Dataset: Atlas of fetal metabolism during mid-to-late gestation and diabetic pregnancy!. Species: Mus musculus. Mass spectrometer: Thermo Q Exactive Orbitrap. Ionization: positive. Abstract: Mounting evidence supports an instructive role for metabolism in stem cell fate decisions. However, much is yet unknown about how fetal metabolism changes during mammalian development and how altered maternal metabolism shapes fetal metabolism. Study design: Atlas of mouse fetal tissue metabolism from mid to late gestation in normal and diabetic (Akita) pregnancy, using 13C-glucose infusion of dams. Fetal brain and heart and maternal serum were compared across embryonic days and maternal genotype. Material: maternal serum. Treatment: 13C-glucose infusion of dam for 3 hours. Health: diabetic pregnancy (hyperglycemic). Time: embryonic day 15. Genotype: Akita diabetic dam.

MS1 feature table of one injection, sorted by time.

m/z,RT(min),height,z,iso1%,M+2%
144.973,17.81,3.8e3,-,-,-
356.855,17.81,3.7e3,-,-,-
184.920,17.87,1.4e5,-,-,-
250.891,17.87,4.0e4,-,-,-
312.891,17.87,2.2e4,-,-,-
218.042,17.87,2.1e4,-,-,-
272.032,17.87,1.7e4,-,-,-
289.933,17.87,1.4e4,-,-,-
290.883,17.87,1.4e4,-,-,-
356.888,17.87,1.3e4,-,-,-
334.873,17.87,1.2e4,-,-,-
136.946,17.87,1.1e4,-,-,-
290.909,17.87,1.1e4,-,-,-
228.909,17.87,1.0e4,-,-,-
186.918,17.87,1.0e4,-,-,-
219.026,17.87,9.3e3,-,-,-
235.956,17.87,7.9e3,-,-,-
500.868,17.87,7.7e3,-,-,-
278.911,17.87,7.0e3,-,-,-
220.896,17.87,7.0e3,-,-,-
300.894,17.87,6.6e3,-,-,-
476.793,17.87,4.3e3,-,-,-
209.068,17.93,6.2e4,1,9,8
202.917,17.93,2.7e4,-,-,-
142.026,17.93,2.5e4,-,-,-
180.903,17.93,2.2e4,-,-,-
158.922,17.93,1.6e4,-,-,-
242.910,17.93,1.3e4,-,-,-
308.881,17.93,8.6e3,-,-,-
396.873,17.93,7.9e3,-,-,-
228.006,17.93,7.3e3,-,-,-
290.917,17.93,6.9e3,-,-,-
374.891,17.93,6.7e3,-,-,-
202.886,17.93,5.7e3,-,-,-
182.949,17.93,5.0e3,-,-,-
242.877,17.93,4.9e3,-,-,-
378.872,17.99,1.4e4,-,-,-
312.899,17.99,1.3e4,-,-,-
390.876,17.99,1.2e4,-,-,-
367.910,17.99,8.5e3,-,-,-
